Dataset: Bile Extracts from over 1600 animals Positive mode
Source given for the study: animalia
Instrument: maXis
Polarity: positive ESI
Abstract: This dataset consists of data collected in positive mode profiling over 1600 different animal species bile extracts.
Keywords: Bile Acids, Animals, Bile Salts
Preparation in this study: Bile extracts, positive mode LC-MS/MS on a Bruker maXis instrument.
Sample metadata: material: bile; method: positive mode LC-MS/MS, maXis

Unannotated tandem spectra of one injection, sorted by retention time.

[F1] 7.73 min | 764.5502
126.021 (17), 135.113 (6), 147.113 (6), 149.133 (5), 177.123 (7), 184.071 (31), 189.161 (9), 201.165 (17), 203.140 (5), 203.179 (6), 208.064 (17), 215.177 (18), 217.153 (5), 229.166 (6), 239.178 (4), 248.090 (4), 250.110 (5), 257.195 (7), 262.112 (4), 288.124 (7), 297.254 (4), 302.138 (6), 321.259 (11), 328.160 (5), 339.207 (5), 339.261 (26), 340.268 (6), 354.160 (5), 356.188 (4), 368.190 (7), 382.210 (5), 464.279 (100), 465.220 (4), 465.284 (22), 466.294 (8), 487.267 (4)

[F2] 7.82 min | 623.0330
247.931 (6), 254.925 (5), 267.925 (5), 270.976 (4), 287.935 (6), 289.942 (6), 290.931 (6), 291.929 (6), 329.951 (9), 331.956 (11), 332.946 (4), 336.941 (4), 351.955 (12), 353.962 (5), 354.944 (5), 373.980 (4), 391.979 (5), 393.970 (19), 395.960 (6), 396.946 (4), 411.974 (5), 413.945 (4), 413.976 (9), 415.969 (16), 455.986 (20), 457.982 (12), 475.990 (21), 477.990 (25), 493.986 (4), 539.898 (5), 540.010 (80), 541.010 (15), 542.027 (4), 557.906 (6), 558.007 (20), 623.031 (100)

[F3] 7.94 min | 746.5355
95.083 (9), 125.984 (5), 126.018 (14), 135.004 (10), 149.134 (6), 158.961 (12), 161.130 (5), 175.149 (17), 184.030 (7), 184.072 (100), 185.071 (10), 200.148 (7), 200.949 (26), 201.165 (18), 201.953 (8), 208.064 (12), 215.169 (6), 217.127 (6), 229.150 (5), 276.122 (7), 315.025 (5), 335.322 (5), 336.886 (6), 336.920 (9), 339.245 (7), 339.277 (12), 356.193 (5), 375.223 (5), 464.272 (24), 465.284 (8), 501.300 (5), 603.531 (11), 604.512 (7)

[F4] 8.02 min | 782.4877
109.091 (6), 126.044 (5), 146.973 (8), 147.979 (7), 148.002 (70), 148.987 (5), 168.081 (6), 184.072 (79), 185.078 (9), 189.007 (7), 227.176 (5), 229.161 (6), 242.942 (9), 244.978 (9), 329.242 (7), 339.273 (8), 382.180 (5), 397.268 (6), 439.241 (6), 464.297 (7), 468.264 (6), 484.249 (8), 485.257 (5), 486.261 (100), 502.209 (8), 504.281 (20), 504.332 (6), 526.186 (6), 526.256 (24), 527.260 (12), 528.272 (5), 599.485 (9), 661.516 (17), 768.481 (7), 780.405 (7), 780.460 (12)

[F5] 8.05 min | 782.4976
135.001 (8), 138.050 (4), 146.980 (37), 147.969 (6), 148.000 (70), 174.947 (5), 184.070 (63), 200.941 (9), 226.957 (4), 310.917 (4), 340.275 (4), 355.247 (5), 378.915 (6), 379.247 (4), 379.273 (8), 397.207 (7), 486.194 (14), 486.259 (100), 487.260 (6), 502.252 (8), 502.293 (4), 504.279 (22), 526.248 (26), 527.267 (12), 528.243 (4), 597.504 (4), 599.509 (6), 601.496 (5), 636.472 (4), 661.522 (15), 662.523 (8), 768.519 (6), 780.425 (11), 780.464 (8), 780.510 (13), 782.492 (37)

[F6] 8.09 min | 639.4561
150.131 (3), 174.962 (7), 184.067 (4), 229.111 (6), 244.978 (4), 264.272 (27), 265.277 (8), 282.279 (10), 366.884 (4), 378.911 (4), 639.458 (100)

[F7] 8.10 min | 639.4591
99.040 (6), 135.001 (2), 139.158 (2), 161.992 (2), 163.075 (2), 252.265 (6), 264.263 (15), 265.269 (7), 282.274 (5), 283.265 (3), 300.245 (2), 335.874 (2), 359.333 (2), 639.460 (100)

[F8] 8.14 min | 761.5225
126.023 (4), 135.113 (4), 146.980 (4), 147.990 (10), 184.071 (100), 185.078 (12), 200.947 (3), 201.088 (4), 201.166 (4), 208.056 (11), 211.138 (6), 215.183 (7), 216.926 (5), 218.962 (4), 226.941 (10), 229.167 (3), 243.213 (5), 244.979 (3), 257.189 (5), 286.966 (6), 321.258 (5), 336.921 (3), 339.269 (8), 352.902 (4), 354.169 (3), 361.231 (6), 382.211 (4), 420.868 (5), 464.283 (40), 465.297 (8), 486.273 (12), 487.254 (5), 488.275 (4), 488.881 (3), 505.274 (6), 635.505 (8)

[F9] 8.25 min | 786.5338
146.982 (5), 148.002 (75), 174.952 (10), 184.073 (100), 185.053 (4), 185.075 (6), 200.946 (12), 203.991 (4), 217.199 (4), 226.946 (4), 242.944 (5), 244.982 (5), 305.234 (4), 310.925 (7), 336.929 (4), 339.267 (4), 361.218 (4), 361.256 (6), 378.927 (4), 464.274 (4), 486.265 (80), 487.262 (26), 488.264 (6), 489.225 (4), 504.243 (18), 504.280 (28), 505.274 (7), 522.286 (7), 523.288 (5), 526.265 (5), 661.504 (15), 662.518 (10), 768.465 (5), 768.506 (7), 782.496 (4), 786.525 (11)

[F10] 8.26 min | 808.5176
135.000 (6), 146.979 (11), 148.000 (4), 167.986 (6), 173.981 (4), 184.070 (98), 185.077 (16), 200.952 (10), 226.952 (9), 229.192 (6), 270.978 (8), 329.178 (4), 336.928 (10), 339.261 (5), 342.892 (4), 360.301 (5), 363.918 (4), 417.255 (6), 506.926 (5), 526.012 (5), 526.134 (10), 526.258 (100), 527.221 (17), 527.267 (40), 528.257 (5), 529.262 (4), 574.874 (5), 627.533 (7), 751.531 (7), 806.510 (14), 808.521 (96)

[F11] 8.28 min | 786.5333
148.004 (50), 148.983 (4), 149.993 (4), 174.954 (4), 184.012 (5), 184.072 (100), 185.063 (7), 185.084 (9), 200.928 (5), 200.953 (11), 226.942 (4), 305.243 (5), 310.932 (12), 361.251 (4), 378.915 (10), 397.277 (4), 446.898 (5), 451.303 (4), 486.267 (91), 487.265 (29), 488.276 (6), 489.254 (4), 504.276 (25), 505.278 (6), 522.279 (4), 527.264 (8), 661.518 (12), 662.432 (4), 662.525 (9), 663.523 (6), 768.500 (6), 768.550 (4), 769.480 (4), 783.493 (4), 784.503 (5), 786.527 (11)

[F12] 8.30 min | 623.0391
125.988 (8), 167.993 (6), 184.889 (10), 200.951 (15), 204.969 (5), 216.922 (6), 226.952 (10), 247.932 (6), 254.936 (6), 264.261 (6), 268.978 (7), 270.006 (5), 289.945 (14), 331.951 (12), 351.932 (8), 352.938 (5), 353.956 (6), 393.968 (31), 394.973 (10), 413.981 (15), 415.964 (16), 416.958 (5), 455.985 (15), 457.980 (5), 475.993 (24), 477.986 (32), 478.984 (6), 479.967 (5), 494.029 (5), 539.916 (7), 540.001 (97), 541.007 (10), 542.008 (6), 558.015 (29), 559.029 (6), 623.033 (100)

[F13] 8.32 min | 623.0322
200.957 (8), 204.977 (6), 226.954 (14), 248.977 (6), 269.941 (6), 286.939 (6), 289.940 (6), 290.911 (6), 291.943 (6), 292.910 (6), 311.937 (6), 329.947 (8), 331.955 (20), 349.930 (6), 351.962 (20), 353.962 (8), 373.956 (7), 393.968 (22), 395.953 (9), 411.891 (6), 411.941 (6), 413.975 (19), 415.973 (16), 416.961 (8), 455.947 (12), 455.986 (21), 457.983 (9), 475.994 (19), 477.939 (8), 477.989 (59), 540.002 (100), 540.973 (6), 541.010 (12), 558.012 (41), 559.014 (12), 623.030 (82)

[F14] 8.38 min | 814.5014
125.001 (6), 148.006 (3), 148.994 (2), 158.965 (5), 184.070 (100), 185.074 (6), 200.951 (20), 208.002 (3), 226.951 (12), 244.979 (2), 270.971 (5), 276.894 (3), 307.127 (3), 336.914 (9), 362.857 (3), 404.893 (5), 472.879 (4), 488.271 (10), 489.261 (3), 510.216 (5), 510.265 (10), 511.214 (2), 511.258 (11), 512.261 (3), 528.264 (5), 570.531 (4), 694.504 (3), 753.586 (3), 810.530 (8), 810.587 (9), 811.527 (5), 814.493 (12)

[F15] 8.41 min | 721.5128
134.999 (11), 171.072 (6), 174.950 (12), 183.992 (5), 184.072 (49), 185.075 (7), 200.949 (20), 244.978 (20), 260.908 (5), 310.895 (6), 310.925 (11), 312.986 (6), 336.908 (5), 374.860 (5), 378.878 (7), 564.758 (6), 721.520 (100)

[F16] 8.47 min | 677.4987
134.997 (4), 140.056 (3), 184.073 (4), 200.952 (66), 226.912 (3), 226.956 (9), 242.934 (3), 272.965 (3), 292.229 (3), 294.859 (3), 333.898 (3), 336.927 (10), 338.937 (3), 355.010 (3), 404.917 (5), 544.202 (3), 544.264 (3), 677.496 (100)

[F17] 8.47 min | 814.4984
134.991 (5), 148.002 (6), 158.966 (7), 172.975 (4), 184.073 (100), 185.081 (6), 200.950 (25), 216.913 (4), 226.942 (4), 235.128 (4), 270.980 (6), 336.849 (7), 336.928 (15), 369.188 (4), 406.944 (4), 446.821 (4), 488.263 (5), 510.193 (7), 510.260 (57), 511.263 (11), 512.225 (4), 512.268 (8), 527.287 (5), 528.262 (5), 529.252 (4), 546.839 (5), 627.521 (5), 694.483 (5), 766.465 (4), 810.426 (4), 810.494 (4), 810.543 (5), 810.584 (7), 811.589 (5), 812.543 (4), 814.502 (30)

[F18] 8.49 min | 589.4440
129.057 (4), 135.004 (5), 182.888 (4), 184.897 (4), 188.068 (6), 190.926 (9), 200.932 (7), 200.957 (11), 216.923 (10), 250.168 (4), 252.844 (7), 254.282 (4), 296.899 (5), 310.297 (6), 346.791 (5), 378.915 (4), 464.303 (6), 587.492 (4), 589.445 (100)

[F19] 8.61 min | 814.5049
109.103 (4), 146.988 (3), 184.071 (100), 185.085 (7), 186.079 (5), 200.947 (19), 207.949 (4), 215.172 (3), 216.934 (5), 226.955 (9), 294.865 (4), 294.940 (3), 336.928 (9), 391.958 (3), 404.825 (4), 404.919 (5), 405.841 (5), 473.922 (4), 486.279 (8), 510.178 (5), 510.266 (47), 511.255 (15), 525.249 (4), 526.235 (4), 526.329 (4), 570.511 (6), 810.516 (6), 811.537 (10), 812.468 (4), 814.507 (52)

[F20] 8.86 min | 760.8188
134.986 (5), 148.003 (12), 158.961 (12), 163.130 (5), 174.933 (7), 184.071 (100), 185.074 (6), 200.954 (24), 201.950 (5), 216.920 (51), 217.942 (5), 218.918 (22), 226.950 (54), 227.954 (5), 264.995 (5), 280.206 (5), 286.967 (8), 294.931 (8), 319.227 (5), 339.274 (6), 352.903 (12), 353.904 (6), 368.883 (6), 378.902 (5), 420.882 (9), 486.233 (10), 486.268 (8), 504.276 (7), 510.243 (7), 591.408 (5), 637.501 (5), 680.556 (5)

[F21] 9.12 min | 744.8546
132.980 (6), 134.993 (9), 147.975 (6), 148.000 (18), 158.965 (9), 184.066 (7), 184.897 (5), 200.950 (100), 204.998 (5), 216.917 (15), 218.919 (7), 226.938 (16), 230.041 (5), 254.067 (5), 268.872 (5), 270.956 (7), 270.982 (10), 314.981 (5), 328.890 (5), 336.855 (6), 336.929 (36), 354.883 (5), 404.918 (8), 472.903 (5), 488.158 (6), 488.257 (24), 489.277 (12), 544.266 (12), 704.994 (6)

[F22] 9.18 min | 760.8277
95.087 (7), 147.993 (6), 148.932 (7), 158.956 (18), 184.072 (14), 200.953 (15), 216.920 (44), 226.880 (7), 226.950 (100), 227.961 (9), 252.269 (5), 258.912 (6), 260.995 (5), 284.909 (6), 286.031 (7), 294.930 (12), 306.912 (5), 336.886 (5), 336.932 (9), 352.792 (8), 352.888 (21), 359.006 (6), 362.933 (7), 363.933 (7), 388.852 (8), 420.863 (6), 422.890 (7), 430.840 (6), 486.247 (8), 487.241 (6), 510.096 (5), 510.182 (7), 510.262 (54), 692.132 (6), 757.541 (6), 758.504 (7)

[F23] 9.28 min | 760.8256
147.997 (14), 152.151 (5), 158.964 (26), 184.039 (6), 184.073 (28), 200.948 (13), 216.921 (49), 218.893 (7), 218.917 (15), 218.981 (9), 226.922 (19), 226.952 (100), 284.914 (5), 286.967 (6), 291.930 (6), 294.947 (7), 352.891 (32), 353.917 (5), 354.867 (8), 362.931 (10), 421.889 (5), 430.924 (5), 486.226 (6), 486.272 (22), 487.272 (11), 489.880 (6), 510.159 (10), 510.255 (39), 511.242 (6), 582.880 (5)

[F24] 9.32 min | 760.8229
148.007 (12), 158.940 (8), 158.962 (25), 184.076 (17), 185.073 (5), 200.951 (18), 216.921 (51), 218.908 (17), 226.951 (100), 248.069 (6), 270.973 (11), 284.903 (6), 286.968 (9), 294.938 (6), 336.903 (6), 350.961 (6), 352.900 (8), 353.190 (7), 361.246 (8), 362.927 (8), 420.894 (22), 422.864 (5), 486.220 (7), 486.271 (15), 503.050 (7), 504.252 (6), 510.196 (7), 510.265 (59), 511.273 (6)

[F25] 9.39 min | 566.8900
109.106 (8), 131.011 (6), 158.922 (6), 158.960 (100), 162.038 (7), 170.032 (6), 184.896 (7), 216.914 (5), 226.950 (85), 228.955 (6), 235.136 (5), 284.293 (9), 294.945 (7), 311.308 (7)

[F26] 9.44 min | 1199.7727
200.953 (4), 216.920 (5), 226.953 (7), 227.949 (3), 294.946 (3), 362.924 (3), 420.888 (3), 446.909 (3), 472.885 (3), 488.863 (3), 489.868 (3), 498.909 (3), 516.930 (3), 584.948 (3), 724.807 (2), 808.472 (3), 1197.446 (3), 1197.639 (6), 1197.777 (19), 1199.785 (100)

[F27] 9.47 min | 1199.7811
108.075 (1), 219.147 (2), 226.942 (3), 373.076 (1), 420.841 (1), 675.365 (1), 921.576 (1), 1197.640 (1), 1197.770 (4), 1199.783 (100)

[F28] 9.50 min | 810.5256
134.999 (7), 158.963 (14), 184.072 (15), 200.952 (43), 226.958 (14), 242.943 (6), 294.941 (5), 336.925 (12), 404.900 (9), 472.923 (6), 526.253 (73), 527.192 (6), 527.259 (34), 528.251 (6), 529.274 (5), 808.299 (6), 808.380 (6), 808.518 (67), 810.534 (100)

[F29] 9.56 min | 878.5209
158.964 (15), 174.946 (6), 200.947 (32), 216.916 (14), 226.949 (35), 269.966 (6), 270.984 (20), 297.160 (5), 326.906 (5), 332.952 (5), 336.922 (25), 342.889 (6), 404.855 (5), 404.916 (19), 412.862 (5), 468.700 (5), 472.800 (5), 472.906 (6), 526.253 (29), 527.255 (14), 540.879 (6), 626.850 (5), 674.687 (6), 808.515 (48), 809.508 (21), 810.411 (11), 810.524 (100), 811.385 (5), 811.529 (50), 812.538 (26), 813.541 (5), 814.523 (7)

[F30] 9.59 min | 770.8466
126.022 (6), 135.003 (4), 147.993 (3), 158.962 (22), 200.934 (4), 200.958 (5), 216.923 (3), 226.950 (100), 227.949 (8), 294.935 (8), 309.000 (3), 336.924 (4), 362.820 (4), 362.868 (6), 362.922 (20), 398.078 (3), 416.296 (4), 430.891 (6), 430.921 (11), 465.287 (3), 466.272 (3), 702.857 (4), 704.664 (3)

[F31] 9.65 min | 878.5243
134.994 (6), 158.962 (17), 200.952 (30), 216.905 (5), 226.910 (10), 226.950 (40), 232.900 (6), 270.973 (26), 294.940 (6), 336.907 (10), 336.932 (25), 388.854 (5), 404.917 (8), 410.794 (8), 472.911 (6), 484.928 (5), 526.174 (6), 526.267 (29), 527.201 (5), 527.264 (10), 540.887 (8), 553.414 (5), 672.634 (5), 808.469 (19), 808.512 (21), 809.516 (19), 810.333 (6), 810.529 (100), 811.389 (6), 811.537 (40), 812.538 (13)

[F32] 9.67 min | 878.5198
135.005 (24), 158.959 (25), 200.953 (42), 226.873 (7), 226.951 (49), 270.961 (10), 310.933 (5), 326.899 (5), 336.920 (23), 362.928 (7), 404.897 (12), 406.940 (5), 420.885 (6), 472.904 (10), 526.260 (39), 527.271 (7), 528.258 (8), 608.883 (7), 624.845 (5), 672.593 (6), 673.628 (8), 808.408 (7), 808.504 (29), 809.499 (23), 810.317 (6), 810.398 (11), 810.445 (10), 810.535 (100), 811.438 (10), 811.542 (35), 812.489 (10), 812.545 (18), 813.519 (6)

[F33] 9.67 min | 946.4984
134.996 (9), 158.962 (30), 200.951 (29), 226.949 (100), 270.947 (7), 270.979 (10), 294.945 (11), 336.921 (23), 404.897 (6), 472.899 (9), 474.944 (6), 526.191 (5), 526.263 (9), 540.881 (5), 549.939 (5), 608.865 (5), 673.626 (5), 808.514 (36), 809.477 (12), 809.529 (23), 810.253 (6), 810.306 (6), 810.446 (16), 810.534 (67), 810.821 (5), 811.421 (7), 811.533 (44), 812.525 (14)

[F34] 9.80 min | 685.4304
216.923 (1), 685.432 (100)

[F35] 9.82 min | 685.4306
685.431 (100)

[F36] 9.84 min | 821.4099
157.084 (4), 158.958 (4), 190.913 (2), 200.951 (2), 216.918 (4), 217.919 (3), 226.888 (3), 226.944 (6), 270.974 (5), 547.315 (2), 685.290 (6), 685.433 (100), 686.259 (3), 686.328 (6), 686.435 (43), 687.426 (11), 688.439 (2), 726.455 (4), 765.498 (2)

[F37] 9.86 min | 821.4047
134.995 (4), 158.964 (5), 200.957 (4), 216.918 (7), 218.922 (6), 226.948 (20), 270.975 (5), 278.869 (3), 287.966 (4), 374.179 (3), 422.889 (4), 430.899 (4), 488.865 (3), 600.331 (3), 668.849 (3), 678.395 (3), 685.252 (4), 685.337 (9), 685.427 (100), 686.307 (5), 686.430 (37), 687.384 (3), 687.434 (11), 688.447 (4), 704.452 (3), 726.459 (4)

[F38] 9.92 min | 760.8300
101.068 (9), 134.998 (8), 148.002 (14), 158.963 (19), 183.058 (5), 184.075 (6), 200.955 (18), 216.888 (9), 216.919 (34), 218.918 (24), 226.949 (100), 270.978 (10), 284.909 (6), 294.944 (12), 336.922 (6), 340.906 (5), 352.899 (27), 362.919 (8), 420.894 (8), 422.878 (10), 486.266 (11), 508.237 (6), 510.237 (10), 510.268 (16), 511.260 (7), 713.517 (6)

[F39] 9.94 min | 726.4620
226.951 (2), 685.433 (100), 686.329 (4), 686.437 (48), 687.436 (12), 688.422 (2)

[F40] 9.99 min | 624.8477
142.944 (5), 158.960 (38), 162.055 (5), 200.952 (9), 216.918 (40), 217.077 (4), 218.917 (11), 219.085 (4), 226.903 (5), 226.950 (41), 227.957 (6), 282.938 (4), 289.927 (6), 290.008 (4), 307.960 (4), 311.268 (6), 311.293 (8), 313.226 (5), 331.956 (6), 340.356 (19), 341.334 (4), 352.906 (4), 374.947 (7), 393.963 (10), 416.962 (5), 455.969 (4), 475.985 (5), 477.999 (9), 540.006 (26), 541.020 (6), 558.021 (9), 621.535 (5), 621.904 (5), 622.028 (100), 623.042 (21)
